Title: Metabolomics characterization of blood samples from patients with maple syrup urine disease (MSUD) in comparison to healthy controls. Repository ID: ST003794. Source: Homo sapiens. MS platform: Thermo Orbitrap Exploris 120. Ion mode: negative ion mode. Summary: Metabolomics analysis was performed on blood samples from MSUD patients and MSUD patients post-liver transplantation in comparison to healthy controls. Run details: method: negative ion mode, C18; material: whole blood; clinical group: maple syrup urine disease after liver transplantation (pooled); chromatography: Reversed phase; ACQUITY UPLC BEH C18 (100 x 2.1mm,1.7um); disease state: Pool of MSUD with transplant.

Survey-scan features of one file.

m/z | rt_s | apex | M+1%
100.9336 | 115 | 1.1e7 | -
285.2071 | 115 | 1.0e7 | 18
235.9737 | 115 | 2.1e6 | -
351.2177 | 115 | 1.7e6 | 21
161.9136 | 115 | 7.4e5 | -
200.8589 | 116 | 4.2e6 | -
174.9511 | 116 | 1.9e6 | -
412.9665 | 116 | 7.4e5 | 10
192.0666 | 116 | 1.2e6 | 12
115.9207 | 116 | 1.0e6 | -
507.2237 | 116 | 8.8e5 | 30
248.0800 | 117 | 4.6e6 | 32
497.1674 | 117 | 2.4e6 | 24
201.8590 | 117 | 1.0e6 | 8
161.9136 | 117 | 8.3e5 | -
159.9392 | 117 | 2.3e6 | -
134.8946 | 117 | 8.7e5 | -
130.9442 | 118 | 1.0e7 | -
141.0169 | 118 | 1.5e6 | -
239.0597 | 118 | 1.2e6 | 6
311.2229 | 118 | 5.9e6 | 20
448.3070 | 118 | 2.3e6 | 30
105.0172 | 119 | 2.0e6 | -
78.9189 | 119 | 7.3e5 | -
510.9534 | 119 | 2.2e6 | 35
101.9337 | 119 | 1.3e6 | -
498.2897 | 119 | 8.9e5 | 28
320.9488 | 119 | 7.5e5 | 32
104.0208 | 119 | 1.1e6 | -
230.8694 | 120 | 2.5e6 | -
161.9136 | 120 | 8.7e5 | -
141.0169 | 120 | 1.6e6 | -
211.1340 | 120 | 8.3e5 | 15
115.9207 | 121 | 1.1e6 | -
335.2230 | 121 | 8.4e5 | 23
158.9391 | 121 | 4.0e6 | 2
105.0172 | 121 | 2.2e6 | -
130.9442 | 121 | 1.1e7 | 1
100.9336 | 122 | 1.2e7 | -
101.9337 | 122 | 1.4e6 | -
100.9336 | 122 | 1.2e7 | -
313.2385 | 122 | 3.6e6 | 18
445.1998 | 122 | 2.2e6 | 22
131.9443 | 122 | 1.2e6 | 9
267.1139 | 122 | 1.1e6 | 19
431.1842 | 122 | 7.9e5 | 21
141.0169 | 122 | 1.8e6 | -
271.2279 | 123 | 1.6e7 | 16
459.2026 | 123 | 1.3e6 | 32
161.9136 | 123 | 8.7e5 | -
315.2349 | 123 | 1.7e6 | 18
159.9392 | 124 | 1.5e6 | -
473.2182 | 124 | 6.2e6 | 29
100.9336 | 124 | 1.1e7 | -
130.9442 | 125 | 9.5e6 | -
141.0169 | 125 | 2.0e6 | -
269.2123 | 125 | 1.8e6 | 20
265.1479 | 125 | 4.0e6 | 13
297.1530 | 126 | 9.4e6 | 17
243.8993 | 126 | 1.8e6 | -
293.2123 | 126 | 1.4e6 | 17
101.9338 | 126 | 1.2e6 | -
104.0208 | 126 | 1.1e6 | -
319.2280 | 126 | 9.5e5 | 23
146.9660 | 127 | 8.2e5 | -
141.0169 | 127 | 2.0e6 | -
341.1792 | 128 | 8.5e5 | 19
311.1686 | 128 | 2.8e7 | 18
244.8972 | 128 | 9.4e5 | -
217.8782 | 128 | 7.5e5 | -
297.2435 | 129 | 1.2e7 | 19
105.0172 | 129 | 2.1e6 | -
295.2279 | 129 | 4.7e6 | 19
309.1743 | 129 | 7.8e5 | 12
80.9168 | 129 | 7.2e5 | -
299.2592 | 130 | 5.0e6 | 19
146.9660 | 130 | 1.0e6 | -
235.9737 | 131 | 2.0e6 | -
199.1704 | 131 | 1.9e6 | 13
80.9168 | 131 | 7.4e5 | -
325.1843 | 132 | 2.6e7 | 19
145.9630 | 132 | 3.0e6 | -
141.0169 | 132 | 2.4e6 | -
80.9168 | 132 | 7.4e5 | -
293.1794 | 132 | 1.4e6 | 14
524.2784 | 133 | 8.0e5 | 29
674.1833 | 134 | 3.6e6 | 42
145.9630 | 134 | 2.9e6 | -
646.1886 | 134 | 7.6e5 | 36
301.2174 | 135 | 2.3e6 | 22
602.3466 | 135 | 7.8e5 | 35
339.1998 | 135 | 1.6e7 | 20
500.2784 | 135 | 4.9e6 | 27
279.2330 | 135 | 8.1e5 | 19
146.9660 | 135 | 7.6e5 | -
271.2279 | 135 | 2.0e6 | 18
235.9736 | 136 | 1.8e6 | -
126.9646 | 136 | 9.8e5 | -
578.3465 | 137 | 3.9e6 | 31
808.5135 | 137 | 7.5e5 | -
695.3120 | 137 | 7.5e6 | 38
277.2173 | 137 | 4.7e6 | 19
698.2866 | 137 | 3.0e6 | 33
767.2423 | 137 | 2.5e6 | 46
681.2964 | 137 | 1.7e6 | 38
476.2784 | 137 | 1.4e6 | 20
327.2331 | 137 | 4.7e6 | 24
417.2106 | 137 | 1.0e6 | 28
104.0208 | 138 | 8.9e5 | -
105.0172 | 138 | 1.8e6 | -
378.2415 | 139 | 8.7e5 | -
105.0172 | 139 | 1.8e6 | -
100.9336 | 140 | 5.5e6 | -
80.9168 | 141 | 7.8e5 | -
869.6108 | 141 | 7.6e5 | -
303.2329 | 141 | 3.4e7 | 21
227.2017 | 141 | 5.1e6 | 16
409.2574 | 141 | 1.3e6 | 25
329.2487 | 142 | 2.5e6 | 25
253.2173 | 142 | 6.6e6 | 20
528.3097 | 142 | 1.2e6 | 34
391.2886 | 142 | 3.2e6 | 21
484.3645 | 142 | 7.9e5 | 31
537.4162 | 143 | 1.3e6 | -
89.0244 | 143 | 1.3e6 | -
279.2329 | 144 | 6.4e7 | 19
554.3462 | 144 | 2.9e7 | 30
540.3308 | 144 | 5.1e6 | 27
539.4320 | 144 | 1.6e6 | 32
385.2575 | 144 | 1.2e6 | 20
297.2436 | 144 | 1.1e6 | 20
868.6073 | 144 | 1.4e6 | -
467.3743 | 144 | 8.2e5 | -
452.2783 | 144 | 1.1e7 | 25
580.3622 | 144 | 2.6e6 | 30
478.2940 | 145 | 6.6e6 | 25
145.9630 | 145 | 3.4e6 | -
299.2592 | 146 | 1.3e6 | -
599.3204 | 146 | 1.3e6 | 34
158.9391 | 146 | 1.1e6 | -
305.2487 | 146 | 3.2e6 | 23
241.2173 | 146 | 1.7e6 | 17
100.9336 | 147 | 4.6e6 | -
267.2330 | 147 | 1.0e6 | 17
524.2995 | 148 | 8.3e6 | 26
436.2834 | 148 | 4.1e6 | 25
331.2644 | 149 | 3.9e6 | 22
759.5658 | 149 | 1.9e6 | 42
733.5504 | 149 | 1.8e6 | 46
462.2992 | 149 | 1.3e6 | 32
767.5427 | 150 | 9.5e5 | 26
141.0169 | 152 | 3.4e6 | -
361.2575 | 152 | 1.4e6 | 19
317.2506 | 152 | 1.2e6 | 19
255.2327 | 152 | 2.6e8 | 18
511.4733 | 152 | 4.3e6 | 38
337.2362 | 152 | 2.9e6 | 22
593.4789 | 153 | 1.3e6 | 41
105.0172 | 153 | 9.4e5 | -
145.9630 | 153 | 3.6e6 | -
537.4890 | 153 | 2.3e6 | 36
80.9168 | 153 | 8.3e5 | -
281.2485 | 154 | 8.8e7 | 19
202.0788 | 154 | 3.7e6 | -
363.2516 | 154 | 9.2e5 | 21
802.4877 | 154 | 8.6e5 | -
766.5393 | 154 | 1.9e6 | -
100.9336 | 154 | 4.4e6 | -
864.5776 | 154 | 1.2e6 | 62
307.2643 | 155 | 1.2e6 | 25
105.0172 | 155 | 1.1e6 | -
582.3777 | 155 | 8.2e6 | 32
568.3622 | 155 | 1.4e6 | 33
126.9646 | 156 | 9.9e5 | -
78.9189 | 156 | 7.6e5 | -
480.3097 | 156 | 3.3e6 | 25
874.5087 | 156 | 1.4e6 | 54
100.9336 | 157 | 4.6e6 | -
762.5082 | 157 | 2.0e6 | 53
786.4929 | 157 | 1.0e6 | 47
80.9168 | 157 | 8.1e5 | -
459.3270 | 158 | 2.0e6 | 42
78.9189 | 158 | 7.3e5 | -
595.4945 | 159 | 3.2e6 | 40
269.2486 | 160 | 3.4e6 | 19
858.5139 | 160 | 8.4e5 | -
564.3444 | 161 | 3.9e6 | 35
464.3148 | 161 | 2.5e6 | 24
580.3394 | 161 | 9.6e5 | 39
818.5916 | 162 | 7.8e6 | 49
834.5291 | 162 | 3.6e6 | 52
804.5761 | 162 | 1.6e6 | 44
89.0244 | 162 | 1.2e6 | -
89.0244 | 167 | 1.3e6 | -
742.5394 | 168 | 1.5e6 | 42
309.2800 | 168 | 1.5e6 | 24
846.6220 | 168 | 1.1e6 | 47
389.2888 | 168 | 1.0e6 | 19
746.4971 | 168 | 8.9e5 | 45
671.4660 | 168 | 7.8e5 | 48
283.2641 | 168 | 1.3e8 | 20
567.5359 | 168 | 1.7e6 | 34
365.2673 | 168 | 1.3e6 | 28
126.9646 | 168 | 1.1e6 | -
792.5760 | 168 | 8.3e5 | -
345.2818 | 168 | 8.0e5 | 26
105.0172 | 168 | 7.3e5 | -
80.9168 | 168 | 7.9e5 | -
844.6073 | 168 | 4.7e6 | -
848.5657 | 168 | 2.5e6 | 51
772.5129 | 168 | 7.3e5 | 36
845.6107 | 169 | 2.4e6 | -
830.5918 | 169 | 9.3e5 | 48
89.0245 | 169 | 1.2e6 | -
716.5238 | 171 | 3.7e6 | 41
814.5242 | 171 | 1.2e6 | 52
126.9646 | 172 | 1.0e6 | -
202.0788 | 172 | 2.8e6 | -
866.5916 | 172 | 9.8e5 | -
165.0408 | 172 | 8.1e5 | 6
239.0597 | 172 | 8.0e5 | -
840.5760 | 172 | 6.7e6 | 53
885.5499 | 172 | 3.2e6 | 51
826.5606 | 172 | 1.2e6 | 51
313.0786 | 172 | 7.3e5 | -
747.5659 | 175 | 7.9e5 | 47
89.0244 | 175 | 1.2e6 | -
465.3045 | 175 | 2.7e6 | 30
746.5135 | 176 | 1.3e6 | -
764.5236 | 176 | 4.9e6 | 48
788.5448 | 176 | 1.8e6 | -
842.5189 | 177 | 7.5e5 | -
740.5142 | 177 | 7.8e5 | -
145.9630 | 177 | 3.4e6 | -
89.0244 | 177 | 1.2e6 | -
738.5081 | 178 | 6.6e6 | 43
789.5481 | 178 | 8.4e5 | -
836.5447 | 179 | 3.4e6 | 50
405.3042 | 179 | 2.1e6 | -
89.0244 | 179 | 1.1e6 | 5
100.9336 | 180 | 4.1e6 | -
80.9168 | 180 | 8.1e5 | -
78.9189 | 180 | 7.2e5 | -
812.5355 | 181 | 3.2e6 | -
810.5286 | 182 | 2.4e7 | 48
100.9336 | 182 | 4.7e6 | -
90.0593 | 182 | 1.2e6 | -
130.9442 | 183 | 3.5e6 | -
134.8947 | 183 | 8.6e5 | -
832.5712 | 183 | 1.1e6 | 49
876.5969 | 183 | 7.5e5 | 53
750.5445 | 184 | 3.5e6 | 48
790.5607 | 184 | 1.0e6 | -
80.9168 | 184 | 7.2e5 | -
158.9391 | 185 | 9.0e5 | -
89.0244 | 185 | 1.1e6 | -
505.3752 | 185 | 1.2e6 | -
78.9189 | 185 | 7.5e5 | -
311.2957 | 188 | 2.2e6 | 23
80.9168 | 188 | 8.0e5 | -
798.5292 | 188 | 8.9e5 | 51
802.5605 | 189 | 4.2e6 | 48
816.5755 | 189 | 2.7e7 | 49
90.7312 | 189 | 1.4e6 | -
126.9646 | 189 | 1.0e6 | -
78.9189 | 191 | 7.4e5 | -
89.0244 | 192 | 1.1e6 | -
80.9168 | 192 | 7.5e5 | -
158.9391 | 193 | 7.7e5 | -
740.5239 | 193 | 3.9e6 | 47
78.9189 | 193 | 7.2e5 | -
145.9630 | 194 | 3.4e6 | -
80.9168 | 195 | 7.9e5 | -
714.5081 | 195 | 4.1e6 | 42
202.0788 | 196 | 2.7e6 | -
126.9646 | 196 | 1.1e6 | -
748.5286 | 197 | 6.3e6 | 49
842.5916 | 197 | 4.1e6 | 50
100.9336 | 197 | 3.3e6 | -
723.5165 | 198 | 3.1e6 | -
80.9168 | 198 | 7.9e5 | -
722.5131 | 198 | 7.0e6 | -
786.5292 | 199 | 2.1e6 | 46
787.5970 | 199 | 9.5e5 | 52
89.0244 | 201 | 1.3e6 | -
78.9189 | 201 | 7.3e5 | -
724.5194 | 201 | 7.9e5 | -
89.0244 | 202 | 1.3e6 | -
761.5810 | 203 | 1.5e7 | 44
141.0169 | 203 | 4.7e6 | -
747.5660 | 203 | 2.1e6 | -
84.6206 | 203 | 7.4e5 | -
748.5686 | 204 | 8.8e5 | -
80.9168 | 204 | 7.7e5 | -
700.5290 | 205 | 1.1e6 | 48
127.0013 | 205 | 8.0e5 | -
145.9630 | 206 | 3.3e6 | -
141.0169 | 207 | 4.9e6 | -
812.5450 | 207 | 2.4e6 | -
813.5483 | 208 | 1.2e6 | -
145.9630 | 208 | 3.3e6 | -
100.9336 | 209 | 4.0e6 | -
126.9646 | 209 | 1.1e6 | -
78.9189 | 209 | 7.5e5 | -
141.0169 | 211 | 5.1e6 | -
213.0153 | 211 | 1.5e6 | -
673.4815 | 212 | 1.2e6 | -
127.0013 | 212 | 8.1e5 | -
766.5393 | 214 | 2.2e6 | 48
339.3268 | 214 | 9.8e5 | 23
141.0169 | 215 | 5.4e6 | -
100.9337 | 215 | 4.5e6 | -
838.5604 | 215 | 1.1e6 | 53
857.5185 | 215 | 7.9e5 | 53
89.0244 | 216 | 1.6e6 | -
141.0169 | 216 | 4.7e6 | -
105.0172 | 216 | 2.2e6 | -
100.9336 | 217 | 4.9e6 | -
146.9660 | 217 | 1.0e6 | -
219.0274 | 218 | 2.1e6 | 2
217.0347 | 218 | 1.1e6 | -
218.0311 | 218 | 3.5e6 | -
158.9391 | 218 | 2.0e6 | 3
203.0347 | 218 | 1.3e6 | -
105.0172 | 219 | 5.0e6 | -
104.0208 | 219 | 2.4e6 | -
202.0384 | 219 | 9.0e5 | 4
159.9392 | 219 | 8.9e5 | 3
219.0275 | 219 | 2.9e6 | -
160.9355 | 219 | 2.5e6 | -
262.0381 | 219 | 2.4e6 | -
217.0348 | 219 | 1.9e6 | -
263.0344 | 219 | 1.5e6 | -
261.0417 | 219 | 1.5e6 | -
105.0172 | 219 | 5.0e6 | -
105.0172 | 220 | 4.6e6 | -
145.9630 | 220 | 3.1e6 | -
238.8917 | 220 | 1.3e6 | -
126.9647 | 220 | 1.0e6 | -
96.9601 | 221 | 8.9e5 | -
100.9336 | 221 | 2.3e6 | -
145.9630 | 222 | 3.1e6 | -
105.0172 | 222 | 2.6e6 | -
105.0172 | 223 | 2.3e6 | -
141.0169 | 224 | 2.0e6 | -
100.9336 | 224 | 1.5e6 | -
100.9336 | 226 | 1.1e6 | -
126.9647 | 229 | 9.3e5 | -
145.9630 | 230 | 2.9e6 | -
145.9630 | 231 | 3.0e6 | -
116.9286 | 232 | 7.6e5 | -
141.0170 | 233 | 1.3e6 | -
126.9647 | 233 | 9.5e5 | -
116.9286 | 234 | 9.0e5 | -
141.0169 | 235 | 1.1e6 | -
126.9647 | 238 | 9.4e5 | -
126.9647 | 240 | 9.4e5 | -
116.9286 | 242 | 1.1e6 | -
126.9647 | 242 | 9.9e5 | -
116.9286 | 243 | 1.1e6 | -
126.9647 | 246 | 1.0e6 | -
116.9286 | 247 | 1.1e6 | -
160.9355 | 247 | 1.1e6 | -
126.9647 | 248 | 9.7e5 | -
126.9647 | 250 | 9.8e5 | -
126.9647 | 252 | 9.9e5 | -
116.9286 | 253 | 1.3e6 | -
160.9355 | 253 | 1.0e6 | -
235.9737 | 255 | 8.1e5 | -
141.0170 | 255 | 8.2e5 | -
116.9286 | 256 | 1.4e6 | -
160.9355 | 257 | 1.1e6 | -
235.9737 | 257 | 9.7e5 | -
126.9647 | 258 | 9.9e5 | -
116.9286 | 258 | 1.4e6 | -
116.9286 | 259 | 1.4e6 | -
160.9355 | 259 | 1.1e6 | -
116.9286 | 261 | 1.5e6 | -
145.9631 | 261 | 3.2e6 | -
160.9355 | 261 | 1.1e6 | -
126.9647 | 263 | 1.0e6 | -
160.9355 | 263 | 1.0e6 | -
145.9630 | 263 | 3.4e6 | -
116.9285 | 263 | 1.6e6 | -
235.9737 | 263 | 1.4e6 | -
116.9286 | 264 | 1.6e6 | -
235.9737 | 265 | 1.8e6 | -
116.9285 | 265 | 1.7e6 | -
160.9355 | 265 | 1.1e6 | -
160.9355 | 266 | 1.1e6 | -
145.9630 | 267 | 3.4e6 | -
235.9736 | 267 | 2.0e6 | -
160.9355 | 268 | 1.1e6 | -
217.0030 | 269 | 7.3e5 | -
235.9736 | 269 | 2.2e6 | -
116.9285 | 271 | 1.8e6 | -
235.9736 | 272 | 2.7e6 | -
217.0030 | 272 | 8.1e5 | -
235.9736 | 273 | 2.8e6 | -
160.9355 | 273 | 1.1e6 | 1
